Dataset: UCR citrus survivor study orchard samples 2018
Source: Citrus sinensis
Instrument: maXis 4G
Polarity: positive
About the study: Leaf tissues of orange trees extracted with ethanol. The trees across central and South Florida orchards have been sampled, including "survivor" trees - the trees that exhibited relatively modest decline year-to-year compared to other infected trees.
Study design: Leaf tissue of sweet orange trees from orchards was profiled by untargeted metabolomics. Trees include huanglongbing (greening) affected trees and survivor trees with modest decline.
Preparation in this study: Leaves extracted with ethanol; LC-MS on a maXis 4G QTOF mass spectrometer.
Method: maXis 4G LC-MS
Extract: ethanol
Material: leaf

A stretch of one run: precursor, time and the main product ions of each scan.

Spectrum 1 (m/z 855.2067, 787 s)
267.0059: 15
281.0486: 19
283.0139: 21
357.0673: 15
373.0798: 21
447.1165: 19
651.2686: 15
851.4221: 17
852.0704: 15
855.2110: 100

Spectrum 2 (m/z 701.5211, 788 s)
123.0416: 25
421.2700: 21
573.4867: 100
575.5039: 73
576.5161: 46
683.5179: 34
699.3755: 23
699.4440: 22
699.5427: 31
701.5308: 69

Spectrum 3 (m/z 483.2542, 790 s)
101.0750: 33
137.0586: 27
138.0696: 26
165.0525: 29
195.0979: 24
211.0962: 31
237.1054: 26
351.1750: 31
481.2420: 99
483.2606: 100

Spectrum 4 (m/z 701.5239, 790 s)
123.0390: 17
183.0421: 22
573.4749: 30
574.4877: 30
575.5114: 35
576.5027: 19
683.5200: 16
699.3828: 20
699.5208: 22
701.5328: 100

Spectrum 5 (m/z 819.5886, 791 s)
187.0347: 28
197.0792: 15
481.2321: 16
655.5393: 100
656.5505: 35
657.5551: 21
817.3789: 15
817.5177: 29
817.6325: 20
819.5900: 93

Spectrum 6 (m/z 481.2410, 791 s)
123.0435: 53
137.0575: 26
223.0980: 53
237.1093: 29
251.1248: 31
291.1579: 25
479.2123: 48
479.2494: 59
479.3328: 24
481.2440: 100

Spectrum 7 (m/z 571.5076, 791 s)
123.0479: 34
167.0717: 17
284.2935: 25
311.3131: 21
312.3197: 16
568.5664: 29
569.2305: 16
569.3149: 40
569.5706: 18
571.5045: 100

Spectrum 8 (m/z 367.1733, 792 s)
121.0595: 24
137.0567: 71
167.0311: 32
193.0826: 26
237.1115: 51
295.1576: 21
309.1706: 23
365.1246: 44
365.1945: 32
367.1788: 100

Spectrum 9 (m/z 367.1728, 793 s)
123.0413: 55
137.0608: 34
163.0724: 33
219.0975: 30
223.0954: 26
235.1343: 30
237.1153: 32
365.1595: 44
365.1939: 70
367.1755: 100

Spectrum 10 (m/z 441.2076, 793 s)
123.0408: 45
197.0814: 55
239.0915: 25
251.1274: 30
311.1459: 36
365.1639: 28
367.1738: 31
439.1914: 58
439.2363: 81
441.2096: 100

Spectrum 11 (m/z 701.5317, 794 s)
165.0528: 9
573.4899: 31
574.4883: 14
575.5016: 29
576.5076: 10
577.5301: 8
683.5199: 13
684.5300: 16
685.5303: 8
701.5311: 100

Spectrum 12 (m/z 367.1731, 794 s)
123.0423: 69
179.1064: 19
235.0936: 21
237.1095: 27
307.1449: 19
319.1591: 25
365.1543: 56
365.1923: 24
365.2336: 32
367.1766: 100

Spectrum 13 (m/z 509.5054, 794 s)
226.2165: 27
254.2467: 30
281.0776: 27
281.2912: 20
282.2822: 63
310.3126: 19
311.3167: 18
507.2584: 28
507.3127: 31
509.5081: 100

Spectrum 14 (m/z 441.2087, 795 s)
123.0431: 36
235.1284: 44
251.0874: 27
253.1164: 26
255.1270: 24
312.1374: 32
313.1653: 24
439.1897: 39
439.2266: 100
441.2110: 60

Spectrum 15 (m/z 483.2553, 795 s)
135.0424: 22
209.0793: 28
235.1301: 32
237.1098: 49
251.1284: 25
425.2463: 24
480.2228: 22
481.2061: 60
481.2455: 63
483.2534: 100

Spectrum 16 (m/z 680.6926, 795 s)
264.2668: 99
265.2729: 23
273.1098: 23
278.2816: 25
282.2775: 36
292.2997: 24
295.1545: 25
660.6931: 32
678.6744: 32
680.6975: 100

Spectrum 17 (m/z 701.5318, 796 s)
181.0838: 6
197.0791: 6
385.1934: 5
573.4908: 24
574.4908: 10
575.5043: 18
576.5059: 12
683.5265: 9
684.5120: 5
701.5347: 100

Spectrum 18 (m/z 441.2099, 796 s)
123.0411: 26
137.0566: 17
181.0808: 14
193.0805: 22
251.1236: 14
253.1107: 15
439.1918: 29
439.2283: 38
439.2712: 15
441.2138: 100

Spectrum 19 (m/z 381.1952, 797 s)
123.0409: 18
209.0812: 26
223.0997: 13
257.0822: 25
271.0924: 30
313.1429: 100
314.1469: 26
379.1753: 25
379.2116: 23
381.1908: 57

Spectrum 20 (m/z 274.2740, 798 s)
84.0904: 7
99.0829: 9
117.0540: 9
144.0849: 8
145.0839: 13
191.0891: 7
202.0922: 11
256.1331: 13
256.2630: 11
274.2767: 100

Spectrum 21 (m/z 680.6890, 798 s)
195.0969: 21
264.2670: 35
284.2906: 24
294.3170: 20
312.3286: 35
343.1860: 25
423.2251: 20
437.1994: 19
678.6752: 29
680.6911: 100

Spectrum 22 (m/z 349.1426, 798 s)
169.0916: 5
181.0786: 6
191.1063: 10
237.1104: 9
273.0851: 6
347.1591: 10
347.1836: 9
347.2282: 9
347.2574: 10
349.1426: 100

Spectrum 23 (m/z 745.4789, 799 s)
148.9973: 77
306.2847: 15
337.2769: 17
599.4977: 21
619.4705: 24
621.4931: 16
622.4858: 14
743.4526: 32
743.6208: 20
745.4819: 100

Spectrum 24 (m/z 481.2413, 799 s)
158.9951: 55
177.0904: 100
181.0817: 76
235.0955: 64
235.1271: 60
251.0669: 68
295.1049: 53
479.2277: 86
479.2712: 71
479.3296: 58

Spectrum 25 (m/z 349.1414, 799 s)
123.0442: 13
125.0981: 5
142.9667: 5
144.0305: 6
205.1265: 6
293.1359: 5
293.1747: 7
347.1808: 12
347.2509: 13
349.1434: 100

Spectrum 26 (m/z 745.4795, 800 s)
148.9973: 100
465.2390: 18
599.5096: 27
619.4756: 20
621.4789: 23
741.5848: 18
743.3687: 22
743.4507: 26
743.5006: 23
745.4781: 92

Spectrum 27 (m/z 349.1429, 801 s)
113.0602: 5
123.0789: 4
193.0818: 5
221.1162: 4
262.1871: 3
289.1391: 4
293.1359: 8
347.1491: 11
347.1832: 12
349.1444: 100

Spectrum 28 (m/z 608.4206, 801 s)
123.0792: 6
181.0853: 7
195.0963: 4
197.0739: 5
269.1469: 4
386.9688: 4
461.2305: 5
547.2488: 4
605.2560: 9
608.4191: 100

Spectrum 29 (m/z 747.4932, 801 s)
123.0428: 15
148.9974: 63
149.9993: 9
197.0779: 10
467.2463: 9
597.4899: 9
621.5027: 9
744.4525: 8
745.4799: 100
747.5016: 57

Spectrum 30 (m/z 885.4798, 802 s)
101.0567: 9
179.0656: 9
223.0953: 10
236.2435: 9
264.2741: 12
289.0063: 10
607.2415: 18
609.2575: 9
882.4370: 9
885.4728: 100

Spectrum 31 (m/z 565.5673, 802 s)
123.0412: 33
281.2958: 30
282.2784: 55
283.2735: 23
299.3034: 23
309.3261: 30
310.3107: 89
563.2774: 23
563.3110: 26
565.5720: 100

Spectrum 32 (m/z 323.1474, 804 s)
163.1505: 8
193.0835: 5
255.0715: 4
261.8929: 7
281.0765: 23
282.0846: 7
299.0868: 5
321.1327: 8
321.1725: 7
323.1461: 100

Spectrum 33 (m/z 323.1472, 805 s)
211.0778: 5
255.0666: 6
261.9024: 6
265.1136: 6
281.0807: 18
282.0436: 4
282.0806: 11
321.1685: 17
321.2496: 6
323.1478: 100

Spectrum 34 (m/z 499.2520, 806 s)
123.0421: 25
179.1017: 19
181.0869: 30
195.1015: 20
251.1243: 22
309.1663: 20
311.1479: 48
497.2281: 49
497.2671: 100
499.2508: 88

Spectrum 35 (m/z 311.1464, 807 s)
123.0436: 18
153.0573: 11
193.0973: 12
214.0588: 10
243.0665: 19
251.0855: 17
251.1275: 18
309.1310: 33
309.1629: 20
311.1423: 100

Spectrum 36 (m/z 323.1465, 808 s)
221.1117: 6
227.0707: 4
239.0746: 4
241.0462: 5
265.1039: 8
281.0785: 26
321.1306: 5
321.1549: 5
321.2375: 5
323.1475: 100

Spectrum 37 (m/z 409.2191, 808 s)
123.0407: 36
137.0573: 26
208.7953: 23
213.0632: 20
221.0887: 20
223.0928: 23
349.1593: 21
407.1719: 40
407.2056: 100
407.2657: 70

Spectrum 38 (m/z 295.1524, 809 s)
123.0419: 40
133.0865: 11
195.1020: 14
208.8904: 9
233.1214: 11
235.1348: 19
237.1101: 22
293.1462: 19
293.1654: 18
295.1493: 100

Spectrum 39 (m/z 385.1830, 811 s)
121.0624: 19
123.0400: 25
137.0583: 39
197.0759: 20
237.1116: 27
255.1172: 29
256.1233: 30
383.1645: 32
383.2001: 47
385.1884: 100

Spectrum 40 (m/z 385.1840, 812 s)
123.0398: 50
137.0585: 30
164.0752: 15
181.0880: 23
251.1263: 15
255.1160: 22
383.1727: 37
383.2014: 87
383.3182: 36
385.1864: 100

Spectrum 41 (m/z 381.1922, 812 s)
121.0616: 11
181.0797: 16
209.0791: 26
249.1091: 13
257.0800: 11
313.1429: 100
314.1481: 18
379.1352: 11
379.1770: 23
381.1934: 100

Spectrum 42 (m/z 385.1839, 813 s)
121.0615: 21
123.0427: 26
137.0585: 30
225.0435: 20
237.1073: 30
255.1196: 45
311.1472: 22
383.1691: 41
383.2006: 42
385.1837: 100

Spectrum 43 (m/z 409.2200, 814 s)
123.0441: 12
177.0974: 10
209.0769: 10
221.1131: 20
295.1537: 10
351.1310: 10
407.1645: 14
407.2052: 20
407.2398: 14
409.2195: 100

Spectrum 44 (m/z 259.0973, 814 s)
189.0548: 7
201.0537: 3
205.0475: 4
213.0533: 2
217.0515: 3
227.0690: 5
229.0493: 17
243.0649: 3
244.0701: 4
259.0984: 100

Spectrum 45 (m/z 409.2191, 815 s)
123.0433: 57
191.0722: 26
221.1158: 30
277.1519: 24
283.1106: 25
295.1552: 32
349.1588: 30
349.1936: 28
407.2072: 100
407.3140: 26

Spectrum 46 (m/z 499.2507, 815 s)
123.0410: 39
137.0597: 24
165.0507: 20
181.0867: 17
207.0613: 15
309.1337: 17
311.1615: 27
497.2314: 59
497.2700: 48
499.2511: 100

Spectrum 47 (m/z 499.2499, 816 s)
121.0637: 17
123.0406: 85
137.0587: 46
181.0827: 32
197.0801: 37
209.0943: 17
255.1147: 20
491.8182: 18
497.2360: 100
499.2519: 95

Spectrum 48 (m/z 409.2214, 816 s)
193.0835: 42
209.0809: 35
237.1023: 37
263.1609: 33
307.1539: 34
349.2048: 50
351.1545: 33
407.1674: 48
407.2090: 100
407.2470: 54

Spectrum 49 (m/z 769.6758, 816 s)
164.9834: 35
179.0010: 65
194.9973: 53
197.0130: 57
213.0044: 24
214.0047: 19
229.0024: 36
325.2101: 18
767.4683: 19
769.6796: 100

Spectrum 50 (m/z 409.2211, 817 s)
123.0420: 29
165.0485: 13
181.0844: 18
255.1208: 13
323.1407: 13
350.1948: 18
407.2039: 62
407.2690: 25
407.3202: 15
409.2229: 100

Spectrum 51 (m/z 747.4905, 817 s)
145.0997: 11
148.9972: 51
467.2498: 11
744.4301: 13
744.4760: 20
744.6228: 14
745.3792: 15
745.4801: 100
745.6354: 21
747.4971: 62

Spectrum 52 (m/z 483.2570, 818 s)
123.0410: 42
125.0893: 17
179.0664: 18
183.0686: 18
193.0832: 26
195.0988: 28
209.0774: 26
480.5742: 20
481.2444: 95
483.2528: 100

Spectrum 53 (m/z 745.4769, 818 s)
148.9969: 32
181.0845: 21
197.0746: 26
251.1307: 22
467.2509: 29
619.4756: 25
741.6621: 20
743.3702: 22
743.4624: 86
745.4756: 100

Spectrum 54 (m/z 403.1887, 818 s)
123.0428: 52
123.0778: 20
137.0570: 24
316.3351: 21
335.1274: 61
337.1335: 23
356.0918: 22
401.1743: 55
401.2728: 27
403.1917: 100

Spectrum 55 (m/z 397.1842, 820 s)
123.0422: 33
193.0794: 65
195.1036: 30
209.0792: 33
374.1988: 19
387.6602: 26
395.1682: 72
395.2175: 42
395.3594: 20
397.1824: 100

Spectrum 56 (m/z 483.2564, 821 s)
121.0614: 39
123.0426: 82
181.0860: 34
196.0710: 27
235.1320: 31
237.1134: 43
255.1194: 26
351.1762: 30
481.2486: 78
483.2538: 100

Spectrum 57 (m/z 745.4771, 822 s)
81.0202: 17
148.9981: 44
195.1014: 16
439.2243: 23
465.2428: 24
684.5724: 16
743.3787: 28
743.4577: 79
743.6095: 18
745.4788: 100

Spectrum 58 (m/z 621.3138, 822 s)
113.1347: 42
153.0569: 39
193.1210: 42
238.1150: 41
323.1492: 95
445.2188: 42
461.2355: 90
561.2834: 100
619.3662: 45
619.4472: 62

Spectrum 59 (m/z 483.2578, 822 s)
123.0405: 23
205.0857: 19
222.1202: 20
275.1668: 21
293.1421: 22
295.1513: 39
347.1577: 21
480.2357: 20
481.2306: 75
483.2626: 100

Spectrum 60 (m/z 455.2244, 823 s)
123.0432: 100
137.0566: 35
181.0823: 34
187.0388: 72
197.0779: 34
205.0905: 35
223.0933: 51
255.1194: 35
453.2195: 36
453.2458: 41

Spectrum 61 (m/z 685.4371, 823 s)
123.0434: 19
153.0525: 12
197.0737: 12
230.0990: 11
314.3044: 12
325.1614: 14
331.2624: 12
397.1818: 15
443.1942: 12
685.4397: 100

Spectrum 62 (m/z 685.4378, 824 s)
137.0587: 32
181.0845: 28
209.0790: 19
251.1225: 19
367.2098: 18
425.2172: 21
682.6841: 19
683.3154: 19
683.6785: 20
685.4368: 100

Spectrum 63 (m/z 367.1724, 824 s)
121.0626: 8
123.0420: 47
137.0564: 39
195.1006: 17
197.1135: 10
219.0992: 9
237.1084: 30
365.1565: 35
365.1967: 31
367.1754: 100

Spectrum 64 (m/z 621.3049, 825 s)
123.0411: 57
225.1206: 44
237.1098: 51
311.1506: 36
321.2136: 42
363.3117: 37
561.2861: 69
618.3541: 70
619.2937: 100
619.4423: 41

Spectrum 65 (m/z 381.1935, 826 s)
123.0401: 21
187.0405: 14
251.0938: 13
257.0811: 17
313.1435: 100
321.1687: 13
325.1371: 13
379.1693: 23
379.2430: 14
379.2794: 14

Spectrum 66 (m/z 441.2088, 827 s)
80.0226: 55
123.0418: 55
179.0676: 30
195.0997: 26
209.0842: 29
237.1109: 45
269.1366: 29
369.1940: 31
439.2337: 100
441.2123: 81

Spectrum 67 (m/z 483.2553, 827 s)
123.0439: 24
179.0673: 24
179.1041: 26
192.9793: 23
237.1106: 35
267.1257: 32
295.1486: 25
351.1779: 25
481.2483: 100
483.2572: 50

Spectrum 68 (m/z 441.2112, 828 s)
123.0397: 28
137.0579: 28
181.0837: 21
209.0828: 13
237.1118: 20
251.1207: 14
255.1239: 12
267.1271: 14
439.2309: 63
441.2142: 100

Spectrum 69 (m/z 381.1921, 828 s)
123.0426: 23
193.0824: 19
203.0355: 17
209.0763: 18
257.0828: 27
313.1449: 73
314.1408: 21
379.1747: 48
379.2080: 50
381.1875: 100

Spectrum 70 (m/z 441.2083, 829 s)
123.0427: 43
123.0813: 15
177.0924: 20
179.0690: 16
193.0818: 18
237.1102: 16
253.1051: 24
311.1418: 28
439.2304: 64
441.2106: 100

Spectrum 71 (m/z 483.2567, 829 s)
123.0429: 26
195.0973: 25
237.1139: 57
239.0900: 44
267.1244: 36
373.1973: 27
440.8109: 39
481.2187: 67
481.2479: 100
481.3113: 29

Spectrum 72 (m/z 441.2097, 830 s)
123.0399: 66
137.0587: 42
138.0606: 48
235.1388: 21
237.1102: 50
251.1187: 26
309.1350: 24
311.1436: 51
367.1700: 24
439.2197: 100

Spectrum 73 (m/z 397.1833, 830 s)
123.0431: 51
163.0751: 20
203.1080: 26
209.0752: 24
211.0955: 20
339.1487: 23
395.1659: 23
395.2059: 52
395.2377: 30
397.1797: 100

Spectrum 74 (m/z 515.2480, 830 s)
89.0050: 28
143.0142: 43
179.0471: 31
237.1143: 27
365.1552: 26
512.5096: 61
513.2556: 100
513.4114: 27
513.5133: 30
515.2457: 99

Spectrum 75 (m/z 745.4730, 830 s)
83.0859: 21
137.0587: 28
148.9973: 83
237.1113: 31
465.2332: 25
619.4659: 37
621.5001: 21
743.3607: 22
743.4067: 28
743.4578: 100

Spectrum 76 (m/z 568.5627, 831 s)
123.0435: 56
134.0348: 25
137.0554: 29
223.0950: 32
282.2800: 25
284.2877: 25
310.3084: 100
311.2884: 30
565.5770: 40
566.5522: 30

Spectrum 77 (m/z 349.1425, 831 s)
123.0391: 12
163.0737: 8
193.0811: 8
226.1177: 8
237.1093: 10
277.1446: 7
295.1495: 7
305.1762: 7
347.2186: 10
349.1445: 100

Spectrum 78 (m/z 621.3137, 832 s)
179.0702: 18
279.1531: 16
445.1978: 18
460.2219: 29
461.2307: 24
561.2818: 41
561.3799: 19
580.3511: 18
618.3383: 17
621.3129: 100

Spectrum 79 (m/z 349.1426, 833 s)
95.0484: 5
243.1774: 5
288.1373: 6
293.1407: 5
331.1937: 5
347.1295: 5
347.1855: 12
347.2616: 5
347.2785: 6
349.1435: 100

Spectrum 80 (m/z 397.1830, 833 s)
95.0485: 23
123.0413: 51
137.0564: 23
192.1486: 21
193.0850: 29
209.0783: 23
237.1191: 32
395.1719: 76
395.2375: 40
397.1866: 100

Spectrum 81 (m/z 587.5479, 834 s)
99.0785: 12
123.0427: 16
164.0832: 12
237.1032: 16
239.0891: 13
268.1191: 19
585.2786: 28
585.4522: 18
585.4867: 19
587.5477: 100

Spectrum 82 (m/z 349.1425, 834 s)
179.0677: 9
233.1133: 6
237.1106: 9
249.1424: 6
254.1068: 6
292.1568: 7
347.1300: 6
347.1736: 9
347.2501: 14
349.1464: 100

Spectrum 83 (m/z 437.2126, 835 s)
137.0553: 34
165.0514: 24
195.0984: 41
249.1086: 28
251.0886: 29
273.1521: 29
351.2152: 24
435.1815: 40
435.2255: 100
435.2762: 79

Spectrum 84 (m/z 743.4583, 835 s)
123.0413: 24
148.9979: 44
151.0775: 29
179.1026: 21
337.1856: 23
443.2449: 20
615.5082: 21
741.3710: 49
741.6260: 46
743.4576: 100

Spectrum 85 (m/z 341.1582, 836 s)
96.0537: 16
123.0432: 24
125.0223: 14
155.1398: 20
206.2036: 14
209.0795: 19
249.1635: 15
339.2110: 15
339.3439: 32
341.1599: 100

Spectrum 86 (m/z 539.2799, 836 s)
281.2995: 37
282.0891: 35
282.2794: 40
349.2043: 28
453.7901: 35
536.3707: 30
537.2776: 100
537.3312: 29
537.5303: 59
539.2816: 70

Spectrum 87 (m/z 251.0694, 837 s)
97.0658: 96
123.0421: 78
131.0893: 84
162.0932: 84
163.9090: 100
165.1208: 67
168.0814: 78
192.0718: 69
194.0821: 73
232.1336: 71

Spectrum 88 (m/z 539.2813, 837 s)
209.0792: 30
237.1077: 29
256.2637: 23
281.0785: 49
282.2790: 52
289.7943: 25
537.2670: 47
537.2916: 37
537.5496: 31
539.2865: 100

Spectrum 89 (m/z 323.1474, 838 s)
193.0875: 4
211.0785: 3
271.1028: 7
281.0795: 29
282.0817: 9
294.0678: 5
321.1310: 4
321.1682: 12
321.2025: 8
323.1481: 100

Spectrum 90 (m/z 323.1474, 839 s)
239.0601: 5
261.8905: 4
263.1290: 4
281.0787: 33
282.0811: 7
299.0854: 5
321.1317: 8
321.1670: 9
321.1977: 6
323.1476: 100

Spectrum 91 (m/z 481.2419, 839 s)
123.0400: 32
181.0839: 31
197.0822: 32
237.1116: 47
251.0666: 37
349.1658: 34
405.1773: 28
479.2180: 54
479.2703: 23
481.2460: 100

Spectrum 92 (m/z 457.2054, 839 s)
101.0723: 39
123.0436: 100
211.0896: 48
251.1220: 47
253.1029: 37
267.1170: 52
455.1306: 52
455.1902: 68
455.2162: 92
457.1994: 78

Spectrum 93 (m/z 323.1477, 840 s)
103.0418: 5
228.0767: 6
239.0750: 6
265.1070: 11
281.0789: 30
282.0798: 8
303.1553: 5
321.1333: 7
321.1613: 6
323.1505: 100

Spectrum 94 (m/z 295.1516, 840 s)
90.9778: 20
177.0883: 10
179.0671: 23
185.9665: 10
195.1073: 21
235.1291: 15
237.1098: 61
293.1385: 12
293.1776: 33
295.1542: 100

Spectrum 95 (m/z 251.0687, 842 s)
179.0585: 17
184.8896: 19
192.0636: 18
193.0810: 48
194.7982: 8
195.0625: 20
204.9127: 14
209.1823: 18
249.1761: 14
251.0666: 100

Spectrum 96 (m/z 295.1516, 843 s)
115.9646: 8
123.0403: 14
177.0878: 9
179.0703: 14
179.1024: 10
181.0823: 15
195.1062: 10
221.0831: 12
237.1109: 18
295.1497: 100

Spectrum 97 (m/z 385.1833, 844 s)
123.0413: 49
137.0578: 34
179.1016: 19
197.0838: 42
237.1100: 28
243.1715: 15
255.1198: 35
383.1693: 39
383.2007: 38
385.1880: 100

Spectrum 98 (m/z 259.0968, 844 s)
133.0627: 4
189.0542: 6
201.0553: 6
205.0498: 7
215.0662: 7
227.0719: 12
229.0488: 33
230.0534: 4
243.0671: 14
259.0987: 100

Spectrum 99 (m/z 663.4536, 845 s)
251.0452: 14
327.0788: 43
383.1417: 47
439.2041: 35
495.2644: 64
496.2688: 24
551.3283: 33
552.3311: 13
607.3939: 32
663.4558: 100

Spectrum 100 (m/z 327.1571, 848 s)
137.0555: 9
203.0332: 11
239.0741: 21
241.0479: 15
271.0957: 14
285.1122: 17
286.1131: 9
297.1054: 14
325.1634: 12
327.1594: 100
